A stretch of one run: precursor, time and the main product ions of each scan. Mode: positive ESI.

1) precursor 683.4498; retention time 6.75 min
#mass/charge | Int. [%]
140.143 | 100
226.956 | 55
329.205 | 63
330.131 | 55
330.211 | 95
335.136 | 69
352.149 | 59
355.192 | 59
371.215 | 53
373.231 | 88
374.201 | 61
374.239 | 67
375.245 | 90
397.244 | 55
409.224 | 56
423.162 | 59
449.288 | 57
521.814 | 69

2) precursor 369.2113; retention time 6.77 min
#mass/charge | Int. [%]
97.099 | 85
103.055 | 80
109.089 | 96
121.091 | 77
134.091 | 100
135.067 | 96
135.114 | 69
137.027 | 72
143.087 | 73
156.923 | 69
163.109 | 80
175.137 | 76
210.881 | 81
227.148 | 71
257.136 | 76
260.164 | 73
292.965 | 81
312.931 | 96

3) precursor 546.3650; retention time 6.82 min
#mass/charge | Int. [%]
104.108 | 63
143.986 | 10
146.991 | 14
207.999 | 13
209.004 | 11
288.083 | 12
291.229 | 12
333.196 | 11
341.308 | 18
342.311 | 18
356.863 | 12
361.275 | 11
396.942 | 12
443.254 | 10
461.259 | 28
487.278 | 100
488.281 | 22
546.358 | 14

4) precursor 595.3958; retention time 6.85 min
#mass/charge | Int. [%]
107.971 | 18
158.966 | 19
161.099 | 19
184.072 | 100
185.131 | 18
186.070 | 18
231.052 | 18
231.128 | 22
265.105 | 18
288.922 | 18
301.138 | 30
337.157 | 21
341.303 | 30
402.840 | 19
450.897 | 20
504.003 | 18
532.263 | 18
593.333 | 20

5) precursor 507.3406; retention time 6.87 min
#mass/charge | Int. [%]
91.052 | 82
109.098 | 65
184.074 | 75
207.135 | 66
221.136 | 70
222.155 | 63
231.909 | 63
272.969 | 93
350.967 | 69
354.818 | 73
373.226 | 75
379.173 | 100
391.147 | 62
392.846 | 76
401.811 | 68
418.313 | 66
423.802 | 84
437.892 | 75

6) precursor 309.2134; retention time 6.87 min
#mass/charge | Int. [%]
93.065 | 17
95.084 | 17
107.082 | 14
136.953 | 14
137.060 | 100
137.100 | 18
144.094 | 16
147.081 | 14
149.021 | 17
161.101 | 49
171.109 | 18
172.038 | 19
175.888 | 15
181.124 | 17
191.117 | 16
194.069 | 14
204.876 | 22
233.084 | 17

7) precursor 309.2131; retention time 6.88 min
#mass/charge | Int. [%]
119.021 | 14
119.957 | 14
137.029 | 13
137.059 | 100
138.062 | 39
149.096 | 15
161.098 | 21
166.104 | 12
171.065 | 12
171.118 | 13
175.111 | 17
177.128 | 12
183.111 | 15
189.127 | 12
193.100 | 12
194.907 | 12
247.006 | 12
284.937 | 15

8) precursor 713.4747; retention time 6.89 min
#mass/charge | Int. [%]
107.963 | 8
143.080 | 7
157.085 | 7
169.043 | 7
293.063 | 7
314.341 | 7
337.164 | 9
361.226 | 7
363.214 | 100
364.218 | 29
364.263 | 8
373.235 | 83
374.232 | 25
375.247 | 17
426.217 | 8
602.208 | 7
606.097 | 8
630.148 | 7

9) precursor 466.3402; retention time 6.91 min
#mass/charge | Int. [%]
155.009 | 6
294.315 | 100
295.318 | 22
312.325 | 32
313.327 | 7
392.290 | 7
448.322 | 4

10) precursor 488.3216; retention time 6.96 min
#mass/charge | Int. [%]
120.966 | 8
123.088 | 5
145.998 | 8
151.115 | 4
158.985 | 8
176.993 | 38
195.005 | 5
235.173 | 4
295.324 | 4
365.309 | 7
396.269 | 7
445.271 | 100
446.116 | 4
446.271 | 29
447.275 | 7
447.313 | 4
471.298 | 5
485.330 | 4

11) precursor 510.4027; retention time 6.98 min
#mass/charge | Int. [%]
104.106 | 90
124.999 | 9
127.146 | 6
166.027 | 6
166.061 | 11
167.982 | 17
175.161 | 7
180.963 | 12
184.074 | 100
185.073 | 10
186.075 | 7
222.019 | 7
321.132 | 8
325.146 | 6
373.244 | 7
467.247 | 19
473.289 | 7
476.305 | 6

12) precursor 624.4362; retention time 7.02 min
#mass/charge | Int. [%]
137.130 | 19
165.090 | 18
184.073 | 100
185.078 | 19
194.810 | 17
204.005 | 20
209.082 | 16
226.079 | 19
232.133 | 17
249.151 | 25
253.140 | 18
304.033 | 16
321.194 | 18
365.232 | 19
377.009 | 17
606.417 | 17
608.256 | 20
621.448 | 18

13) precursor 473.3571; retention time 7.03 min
#mass/charge | Int. [%]
104.965 | 85
121.100 | 77
177.062 | 85
181.083 | 62
201.175 | 76
225.113 | 94
242.108 | 75
255.902 | 83
293.772 | 68
313.143 | 85
316.887 | 62
352.134 | 70
357.180 | 77
365.174 | 73
369.208 | 68
387.221 | 75
457.308 | 92
471.253 | 100

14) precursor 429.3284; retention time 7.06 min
#mass/charge | Int. [%]
149.088 | 76
169.958 | 85
184.070 | 86
190.172 | 76
205.149 | 79
229.075 | 100
239.117 | 74
244.956 | 86
257.066 | 83
272.936 | 89
285.300 | 80
305.109 | 92
320.992 | 74
369.217 | 86
375.194 | 76
382.980 | 83
387.166 | 79
413.228 | 86

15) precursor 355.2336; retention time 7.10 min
#mass/charge | Int. [%]
105.070 | 100
117.067 | 49
119.086 | 74
121.094 | 49
131.086 | 77
132.079 | 50
133.101 | 67
134.099 | 87
143.084 | 55
145.098 | 61
157.101 | 54
160.117 | 54
169.105 | 51
171.118 | 86
173.134 | 65
174.129 | 97
175.138 | 69
176.141 | 51

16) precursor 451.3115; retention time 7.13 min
#mass/charge | Int. [%]
121.099 | 26
208.145 | 21
216.112 | 18
222.125 | 18
251.157 | 31
273.054 | 22
310.034 | 18
317.053 | 21
332.196 | 62
333.202 | 42
340.895 | 18
357.206 | 17
370.438 | 23
401.262 | 26
415.288 | 19
416.282 | 31
433.291 | 100
434.296 | 30

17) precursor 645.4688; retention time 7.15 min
#mass/charge | Int. [%]
104.105 | 100
132.103 | 86
150.128 | 78
175.031 | 78
195.105 | 74
209.076 | 86
253.194 | 73
291.131 | 90
308.959 | 84
313.224 | 79
339.137 | 81
355.226 | 70
355.293 | 93
356.901 | 74
375.233 | 67
401.264 | 71
433.852 | 93
462.832 | 69

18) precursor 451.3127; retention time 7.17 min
#mass/charge | Int. [%]
147.042 | 62
171.023 | 16
205.117 | 40
246.160 | 19
251.151 | 16
316.844 | 19
332.196 | 63
333.203 | 41
337.128 | 16
341.237 | 16
357.197 | 20
385.261 | 16
415.285 | 51
416.263 | 17
416.295 | 18
417.285 | 18
433.294 | 100
434.296 | 45

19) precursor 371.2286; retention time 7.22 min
#mass/charge | Int. [%]
105.063 | 11
107.048 | 11
107.084 | 12
143.089 | 11
145.098 | 12
153.842 | 12
161.100 | 15
161.132 | 12
185.060 | 11
203.099 | 13
213.122 | 17
221.153 | 10
245.113 | 100
246.120 | 24
255.237 | 11
259.057 | 19
315.160 | 15
331.248 | 11

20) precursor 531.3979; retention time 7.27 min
#mass/charge | Int. [%]
169.108 | 67
221.114 | 92
231.088 | 82
292.848 | 86
307.250 | 92
326.937 | 85
335.146 | 70
338.122 | 84
358.865 | 88
367.194 | 100
369.847 | 66
382.033 | 93
413.255 | 66
457.320 | 74
473.302 | 82
474.342 | 82
486.363 | 63
521.150 | 63

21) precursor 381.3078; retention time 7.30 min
#mass/charge | Int. [%]
109.099 | 32
121.099 | 40
123.079 | 53
123.115 | 51
137.095 | 33
153.127 | 46
167.142 | 29
179.142 | 90
180.144 | 75
189.169 | 42
251.197 | 28
293.213 | 38
293.270 | 33
303.266 | 36
331.263 | 74
331.357 | 30
349.271 | 100
350.275 | 33

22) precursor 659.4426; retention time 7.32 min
#mass/charge | Int. [%]
184.065 | 3
329.207 | 27
330.211 | 3
353.207 | 100
354.211 | 34

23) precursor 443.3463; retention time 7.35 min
#mass/charge | Int. [%]
121.097 | 82
133.042 | 100
155.108 | 87
181.101 | 76
184.075 | 74
189.023 | 85
223.910 | 63
246.024 | 82
251.133 | 69
278.968 | 65
286.989 | 61
294.102 | 71
311.158 | 82
345.843 | 89
363.282 | 61
382.270 | 66
389.164 | 71
441.353 | 84

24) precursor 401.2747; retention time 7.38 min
#mass/charge | Int. [%]
111.085 | 19
117.071 | 13
127.110 | 18
129.019 | 16
129.053 | 16
142.944 | 16
144.933 | 16
155.044 | 17
159.082 | 13
171.005 | 16
242.923 | 15
252.874 | 13
283.252 | 14
287.128 | 14
305.203 | 22
314.863 | 13
399.245 | 15
399.309 | 100

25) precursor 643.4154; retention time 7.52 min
#mass/charge | Int. [%]
107.970 | 15
253.023 | 15
299.200 | 17
311.251 | 16
325.201 | 18
341.177 | 100
342.181 | 55
343.185 | 27
348.198 | 17
359.184 | 23
368.158 | 19
389.228 | 14
403.283 | 15
493.380 | 14
510.200 | 16
553.808 | 15
604.379 | 17
640.527 | 16

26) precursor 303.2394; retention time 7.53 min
#mass/charge | Int. [%]
105.068 | 82
107.084 | 67
109.099 | 39
117.070 | 37
119.084 | 100
121.100 | 33
123.113 | 35
133.101 | 91
135.118 | 43
145.101 | 45
147.114 | 60
149.094 | 34
169.112 | 29
175.149 | 49
187.107 | 34
187.148 | 34
221.156 | 33
243.202 | 31

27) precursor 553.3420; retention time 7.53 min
#mass/charge | Int. [%]
105.066 | 49
145.101 | 46
159.116 | 49
171.122 | 50
173.127 | 52
189.054 | 38
195.119 | 36
197.097 | 44
207.118 | 50
208.124 | 52
211.148 | 100
221.130 | 54
235.148 | 40
237.165 | 37
238.166 | 56
249.156 | 68
369.339 | 40
479.252 | 37

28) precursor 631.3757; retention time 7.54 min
#mass/charge | Int. [%]
121.100 | 93
147.080 | 48
149.096 | 66
157.101 | 75
169.102 | 48
171.115 | 61
172.123 | 50
181.121 | 61
185.096 | 60
195.116 | 54
211.145 | 48
212.154 | 99
213.093 | 49
225.166 | 71
237.163 | 100
247.146 | 53
277.200 | 48
553.326 | 79

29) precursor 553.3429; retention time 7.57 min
#mass/charge | Int. [%]
95.083 | 49
121.062 | 46
121.101 | 37
145.101 | 40
146.105 | 35
147.116 | 38
171.118 | 42
183.116 | 48
197.138 | 47
203.105 | 39
211.148 | 100
221.131 | 38
222.138 | 35
235.147 | 66
271.146 | 35
291.209 | 51
311.172 | 38
451.265 | 54

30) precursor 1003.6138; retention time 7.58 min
#mass/charge | Int. [%]
164.079 | 12
181.086 | 11
190.144 | 12
193.084 | 12
205.088 | 20
214.136 | 9
215.140 | 13
234.154 | 11
245.116 | 40
323.067 | 12
355.224 | 14
356.224 | 12
356.307 | 12
371.186 | 10
373.236 | 100
374.245 | 14
519.172 | 11
653.347 | 23

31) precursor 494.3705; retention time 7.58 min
#mass/charge | Int. [%]
105.067 | 12
138.954 | 12
155.010 | 13
168.953 | 18
237.111 | 15
303.194 | 13
309.127 | 12
310.703 | 11
322.344 | 100
322.391 | 13
323.353 | 13
324.347 | 15
340.357 | 19
341.366 | 12
342.377 | 14
347.255 | 12
395.223 | 15
402.329 | 13

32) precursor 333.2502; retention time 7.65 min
#mass/charge | Int. [%]
91.051 | 18
93.067 | 19
105.031 | 14
105.069 | 34
107.049 | 100
117.070 | 19
119.085 | 44
121.064 | 17
121.099 | 17
129.067 | 24
131.088 | 23
133.065 | 24
143.088 | 30
145.064 | 29
147.080 | 59
161.094 | 34
163.113 | 19
187.148 | 17

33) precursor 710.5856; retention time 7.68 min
#mass/charge | Int. [%]
107.961 | 5
153.056 | 6
197.150 | 5
277.114 | 5
282.102 | 6
299.008 | 5
355.223 | 100
355.323 | 7
356.227 | 34
378.335 | 47
379.231 | 27
379.284 | 5
379.341 | 11
380.251 | 7
480.780 | 7
486.869 | 8
575.223 | 5
650.377 | 5

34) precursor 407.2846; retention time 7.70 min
#mass/charge | Int. [%]
104.107 | 40
109.073 | 48
109.100 | 43
113.057 | 54
128.952 | 44
137.116 | 40
138.984 | 50
148.120 | 36
169.056 | 37
179.139 | 38
237.182 | 55
243.181 | 35
281.176 | 39
282.171 | 44
291.237 | 34
295.148 | 100
296.152 | 39
357.286 | 40

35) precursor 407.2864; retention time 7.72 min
#mass/charge | Int. [%]
123.079 | 29
136.125 | 22
137.095 | 29
147.112 | 28
149.022 | 29
150.018 | 24
157.021 | 24
162.106 | 23
169.049 | 65
173.135 | 29
179.064 | 37
246.925 | 26
277.104 | 25
281.169 | 57
295.153 | 100
296.156 | 34
306.254 | 24
306.864 | 25

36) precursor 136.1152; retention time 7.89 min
#mass/charge | Int. [%]
91.053 | 10
102.048 | 11
104.048 | 7
106.065 | 29
107.074 | 11
108.081 | 9
118.070 | 16
120.079 | 27
121.088 | 100
122.962 | 6
122.997 | 3
132.076 | 7
134.096 | 9
136.117 | 18

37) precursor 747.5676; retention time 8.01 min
#mass/charge | Int. [%]
192.111 | 13
276.938 | 10
347.303 | 11
364.255 | 12
385.267 | 100
386.272 | 25
387.281 | 19
405.236 | 10
415.865 | 11
419.245 | 11
423.223 | 14
434.263 | 12
447.189 | 10
466.908 | 12
527.366 | 11
559.165 | 14
615.152 | 10
688.069 | 11

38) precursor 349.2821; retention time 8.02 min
#mass/charge | Int. [%]
105.068 | 8
107.087 | 9
109.064 | 13
109.100 | 7
119.086 | 11
123.080 | 100
124.084 | 10
131.084 | 7
135.080 | 7
145.100 | 7
179.142 | 17
180.145 | 11
275.201 | 6
293.213 | 52
294.212 | 15
295.211 | 8
331.256 | 6
332.271 | 7

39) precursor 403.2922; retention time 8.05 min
#mass/charge | Int. [%]
101.949 | 6
105.069 | 6
109.100 | 6
111.046 | 7
164.941 | 6
179.144 | 12
201.093 | 6
233.114 | 9
237.187 | 7
273.144 | 11
291.182 | 7
309.238 | 6
319.257 | 6
359.190 | 6
359.239 | 7
363.290 | 15
385.271 | 100
386.277 | 28

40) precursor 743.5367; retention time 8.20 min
#mass/charge | Int. [%]
113.058 | 4
126.019 | 6
184.077 | 12
226.959 | 6
270.979 | 4
367.204 | 5
383.255 | 100
384.259 | 28
385.251 | 9
403.275 | 6
427.241 | 5
451.962 | 5
505.791 | 4
568.242 | 4
658.349 | 5
659.269 | 5
719.268 | 4
720.267 | 6

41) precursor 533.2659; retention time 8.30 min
#mass/charge | Int. [%]
122.101 | 16
195.036 | 19
235.130 | 17
263.130 | 18
265.105 | 17
267.167 | 16
291.152 | 20
306.920 | 18
350.203 | 27
403.304 | 17
457.301 | 19
489.257 | 22
515.242 | 100
516.245 | 38
518.253 | 30
531.328 | 21
531.376 | 20
533.260 | 97

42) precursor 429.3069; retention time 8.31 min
#mass/charge | Int. [%]
119.084 | 17
125.060 | 20
155.104 | 19
158.964 | 18
184.076 | 17
215.098 | 17
295.135 | 24
299.269 | 19
301.211 | 21
318.206 | 19
389.304 | 38
411.288 | 100
412.289 | 36
412.500 | 16
413.312 | 17
415.663 | 17
427.338 | 72
429.304 | 39

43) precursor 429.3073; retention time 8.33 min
#mass/charge | Int. [%]
158.969 | 13
173.009 | 15
179.144 | 12
184.959 | 11
194.995 | 11
269.297 | 10
282.138 | 10
312.913 | 12
335.193 | 11
361.285 | 11
369.185 | 12
389.300 | 25
390.292 | 13
397.250 | 13
411.285 | 100
412.293 | 40
427.309 | 21
427.336 | 19

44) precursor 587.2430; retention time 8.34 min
#mass/charge | Int. [%]
124.998 | 42
221.164 | 48
244.970 | 54
311.148 | 44
413.222 | 52
416.254 | 59
417.867 | 50
459.202 | 44
466.382 | 63
482.204 | 51
482.234 | 47
483.222 | 99
527.207 | 47
528.209 | 64
529.210 | 49
543.229 | 100
544.243 | 93
572.589 | 55

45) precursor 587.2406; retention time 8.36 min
#mass/charge | Int. [%]
155.071 | 31
281.183 | 32
284.087 | 33
312.959 | 33
360.885 | 25
375.225 | 27
385.870 | 25
408.858 | 21
419.273 | 27
431.844 | 28
458.177 | 26
459.315 | 22
485.217 | 25
492.832 | 23
511.219 | 38
531.358 | 24
543.234 | 100
545.255 | 29

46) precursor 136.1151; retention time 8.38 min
#mass/charge | Int. [%]
91.053 | 11
92.056 | 4
94.070 | 10
95.061 | 9
102.948 | 6
106.065 | 31
107.078 | 9
119.082 | 5
120.080 | 92
121.088 | 100
121.900 | 7
122.091 | 25
134.096 | 30
136.112 | 48

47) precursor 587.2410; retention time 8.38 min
#mass/charge | Int. [%]
123.941 | 39
153.093 | 52
219.104 | 42
226.971 | 46
249.188 | 52
294.165 | 52
301.145 | 48
378.251 | 51
385.164 | 52
400.336 | 41
483.212 | 47
511.201 | 43
511.224 | 60
527.214 | 100
528.217 | 50
543.224 | 59
544.246 | 50
585.310 | 48

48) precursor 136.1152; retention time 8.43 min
#mass/charge | Int. [%]
91.052 | 13
106.064 | 21
107.068 | 7
108.048 | 10
117.054 | 9
118.072 | 11
120.079 | 39
121.087 | 100
122.091 | 18
122.111 | 7
123.090 | 8
134.098 | 22

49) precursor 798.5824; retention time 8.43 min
#mass/charge | Int. [%]
93.074 | 6
124.996 | 5
157.100 | 5
176.152 | 6
184.074 | 100
186.077 | 9
199.148 | 5
231.206 | 5
257.203 | 6
261.160 | 5
296.230 | 5
331.227 | 11
333.233 | 5
344.235 | 5
378.242 | 5
517.065 | 5
780.544 | 8
781.550 | 5

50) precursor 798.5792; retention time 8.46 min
#mass/charge | Int. [%]
143.086 | 8
184.075 | 100
185.075 | 25
186.078 | 9
188.119 | 9
201.130 | 11
237.123 | 9
331.233 | 13
345.093 | 8
360.263 | 8
362.931 | 8
385.250 | 9
459.043 | 9
461.284 | 8
555.745 | 9
633.466 | 10
780.546 | 8
780.593 | 12

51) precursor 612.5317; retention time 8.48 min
#mass/charge | Int. [%]
127.143 | 39
135.001 | 37
135.119 | 52
158.985 | 37
173.075 | 44
175.150 | 45
195.173 | 43
223.239 | 39
239.238 | 53
285.277 | 41
297.205 | 100
298.206 | 70
299.187 | 38
330.898 | 38
340.362 | 42
420.289 | 41
497.914 | 47
528.166 | 39

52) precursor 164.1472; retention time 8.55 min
#mass/charge | Int. [%]
106.054 | 20
107.075 | 24
117.129 | 12
120.080 | 26
121.091 | 18
133.091 | 13
134.097 | 56
135.066 | 5
135.104 | 100
135.895 | 11
136.105 | 15
146.093 | 16
148.110 | 45
149.122 | 27
150.123 | 12
151.154 | 13

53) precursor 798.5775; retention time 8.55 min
#mass/charge | Int. [%]
109.098 | 12
134.999 | 10
184.074 | 100
185.079 | 31
186.172 | 11
241.194 | 12
259.147 | 10
323.894 | 11
360.262 | 12
408.303 | 12
423.322 | 9
428.188 | 14
441.233 | 10
488.939 | 13
495.314 | 10
713.350 | 9
724.406 | 10
796.549 | 29

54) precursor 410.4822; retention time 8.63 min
#mass/charge | Int. [%]
110.104 | 61
123.083 | 56
135.054 | 71
135.117 | 55
140.964 | 94
153.056 | 97
163.010 | 61
175.147 | 73
186.224 | 100
187.222 | 55
191.067 | 64
206.085 | 97
242.283 | 64
250.185 | 50
279.162 | 67
353.222 | 83
374.309 | 64
381.898 | 80

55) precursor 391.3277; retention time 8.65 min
#mass/charge | Int. [%]
93.070 | 16
94.075 | 16
95.088 | 13
109.062 | 12
117.067 | 14
119.084 | 13
123.076 | 17
131.082 | 13
134.943 | 17
167.144 | 17
179.143 | 100
180.150 | 34
193.163 | 13
233.192 | 13
333.175 | 13
341.299 | 16
345.189 | 17
375.330 | 12

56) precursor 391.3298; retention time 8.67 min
#mass/charge | Int. [%]
109.064 | 17
110.127 | 21
119.082 | 19
120.087 | 17
121.097 | 15
123.083 | 40
133.102 | 14
137.097 | 19
146.097 | 15
159.117 | 17
161.129 | 15
174.132 | 16
179.141 | 100
205.197 | 14
213.159 | 17
229.165 | 14
247.209 | 16
249.159 | 16

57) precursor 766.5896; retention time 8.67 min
#mass/charge | Int. [%]
129.991 | 5
184.073 | 100
185.074 | 17
224.898 | 5
226.951 | 13
274.885 | 5
294.935 | 6
325.030 | 5
362.922 | 5
386.277 | 5
404.227 | 6
431.300 | 5
435.300 | 5
454.278 | 5
464.361 | 5
482.373 | 6
521.309 | 5
664.439 | 6

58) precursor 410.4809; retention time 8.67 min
#mass/charge | Int. [%]
124.998 | 58
129.069 | 45
135.003 | 39
148.979 | 42
150.123 | 44
158.190 | 50
159.115 | 100
167.113 | 41
193.080 | 41
194.119 | 39
213.112 | 43
224.913 | 42
233.034 | 42
335.223 | 45
343.136 | 65
350.168 | 55
351.216 | 40
377.155 | 53

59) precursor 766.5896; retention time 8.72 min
#mass/charge | Int. [%]
97.036 | 5
104.105 | 3
120.033 | 4
158.962 | 4
184.074 | 100
185.077 | 12
186.076 | 4
200.947 | 4
226.960 | 6
333.982 | 4
401.216 | 3
403.271 | 4
407.351 | 3
563.088 | 3
605.207 | 4
621.898 | 4
718.847 | 4
766.583 | 17

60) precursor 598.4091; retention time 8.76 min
#mass/charge | Int. [%]
107.968 | 57
150.128 | 43
191.067 | 45
200.955 | 55
243.943 | 100
247.937 | 47
355.196 | 55
391.285 | 51
414.893 | 48
457.313 | 42
461.750 | 46
465.362 | 56
466.866 | 42
488.478 | 44
513.249 | 51
546.830 | 45
595.339 | 48
596.602 | 56

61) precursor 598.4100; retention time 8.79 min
#mass/charge | Int. [%]
144.074 | 76
153.053 | 52
158.962 | 61
237.114 | 67
242.148 | 61
265.160 | 55
336.930 | 54
376.924 | 100
382.290 | 54
382.321 | 50
385.234 | 51
417.897 | 55
431.306 | 66
446.873 | 50
465.838 | 56
505.334 | 50
522.801 | 85
559.287 | 65

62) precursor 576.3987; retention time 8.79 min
#mass/charge | Int. [%]
97.097 | 73
155.094 | 100
200.966 | 72
203.108 | 73
221.112 | 70
226.953 | 83
248.930 | 77
294.930 | 73
306.884 | 77
335.259 | 78
355.818 | 80
369.890 | 75
371.169 | 73
389.314 | 70
394.819 | 80
418.275 | 86
425.063 | 78
434.889 | 88

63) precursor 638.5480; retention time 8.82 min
#mass/charge | Int. [%]
152.151 | 51
170.880 | 56
172.110 | 50
191.157 | 59
204.787 | 50
223.054 | 51
226.952 | 100
279.144 | 50
294.949 | 51
295.188 | 60
296.193 | 58
297.155 | 59
313.184 | 61
341.147 | 52
355.213 | 50
393.298 | 56
425.181 | 56
598.915 | 60

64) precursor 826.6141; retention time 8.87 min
#mass/charge | Int. [%]
135.085 | 17
184.074 | 100
185.085 | 19
200.958 | 18
226.951 | 20
246.132 | 18
312.989 | 15
333.939 | 17
336.934 | 16
365.997 | 14
380.251 | 18
395.299 | 17
481.327 | 18
512.853 | 17
625.757 | 14
790.597 | 14
808.604 | 17
823.525 | 15

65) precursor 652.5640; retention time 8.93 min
#mass/charge | Int. [%]
97.101 | 33
133.104 | 33
158.974 | 32
165.162 | 100
189.176 | 37
200.963 | 38
207.171 | 48
226.951 | 67
243.950 | 41
309.217 | 41
311.261 | 35
329.244 | 34
362.941 | 32
364.250 | 34
368.280 | 34
396.311 | 48
444.381 | 32
498.792 | 32

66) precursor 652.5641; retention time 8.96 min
#mass/charge | Int. [%]
109.101 | 63
115.072 | 70
126.066 | 76
184.073 | 59
226.949 | 93
235.135 | 64
238.113 | 84
243.942 | 99
244.980 | 64
253.066 | 58
261.104 | 63
267.266 | 71
274.258 | 60
281.179 | 70
334.312 | 72
396.310 | 100
397.234 | 88
531.242 | 69

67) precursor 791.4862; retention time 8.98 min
#mass/charge | Int. [%]
146.985 | 21
158.969 | 17
184.074 | 26
185.071 | 20
226.951 | 33
244.990 | 33
304.911 | 18
419.387 | 18
447.900 | 17
451.204 | 17
584.508 | 20
729.482 | 81
730.486 | 50
731.469 | 23
787.575 | 22
788.558 | 100
789.549 | 34
789.582 | 66

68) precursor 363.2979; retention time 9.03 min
#mass/charge | Int. [%]
107.084 | 6
109.065 | 11
110.069 | 4
121.102 | 6
123.081 | 26
123.116 | 4
124.084 | 5
133.100 | 4
135.082 | 4
147.116 | 5
149.132 | 4
179.143 | 100
180.146 | 17
193.158 | 6
201.164 | 4
275.202 | 4
307.225 | 9
321.245 | 5

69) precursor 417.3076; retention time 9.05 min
#mass/charge | Int. [%]
179.083 | 6
189.015 | 7
216.068 | 7
237.902 | 8
239.107 | 6
257.212 | 10
307.220 | 8
313.251 | 6
332.292 | 10
344.195 | 9
353.128 | 9
363.289 | 9
363.339 | 11
364.291 | 8
385.271 | 100
386.109 | 7
386.275 | 36
388.294 | 7

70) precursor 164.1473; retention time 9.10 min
#mass/charge | Int. [%]
107.075 | 13
108.077 | 7
120.079 | 23
121.088 | 18
132.073 | 7
134.095 | 79
134.913 | 10
135.104 | 100
136.104 | 18
137.109 | 11
144.079 | 10
146.081 | 10
146.097 | 7
147.102 | 11
148.111 | 22
149.076 | 9
149.123 | 20
150.128 | 8

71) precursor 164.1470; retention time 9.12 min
#mass/charge | Int. [%]
106.062 | 16
106.991 | 16
107.043 | 13
107.072 | 17
120.077 | 39
124.094 | 16
132.080 | 28
133.077 | 16
134.094 | 71
135.103 | 100
136.105 | 33
146.099 | 12
147.111 | 16
148.112 | 48
149.121 | 36
150.088 | 14
150.124 | 13
164.144 | 29

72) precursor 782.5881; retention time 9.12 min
#mass/charge | Int. [%]
104.106 | 4
158.971 | 4
184.074 | 100
185.076 | 11
200.955 | 6
226.955 | 4
243.937 | 4
308.884 | 4
403.274 | 4
464.347 | 3
483.330 | 4
579.338 | 4
592.833 | 3
764.555 | 14
764.661 | 3
765.556 | 11
765.566 | 6
779.625 | 4

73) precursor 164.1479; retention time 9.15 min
#mass/charge | Int. [%]
91.056 | 13
93.057 | 12
95.070 | 12
105.051 | 11
106.068 | 11
107.070 | 9
118.068 | 11
120.078 | 32
121.087 | 27
129.067 | 11
130.059 | 9
134.095 | 83
135.103 | 100
136.104 | 10
137.105 | 11
148.112 | 12
149.119 | 28
162.119 | 13

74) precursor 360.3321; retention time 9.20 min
#mass/charge | Int. [%]
104.965 | 42
109.100 | 60
122.980 | 53
123.083 | 56
132.078 | 53
149.023 | 35
158.963 | 100
184.890 | 47
191.177 | 48
193.152 | 54
222.873 | 41
226.953 | 37
233.077 | 48
240.047 | 50
253.099 | 50
272.163 | 47
307.223 | 37
344.232 | 35

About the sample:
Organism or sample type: Acropora yongei
MS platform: maXis
Method: C18 UPLC, positive ESI, maXis Q-TOF
Extract: 70% methanol
Material: coral tissue extract
Data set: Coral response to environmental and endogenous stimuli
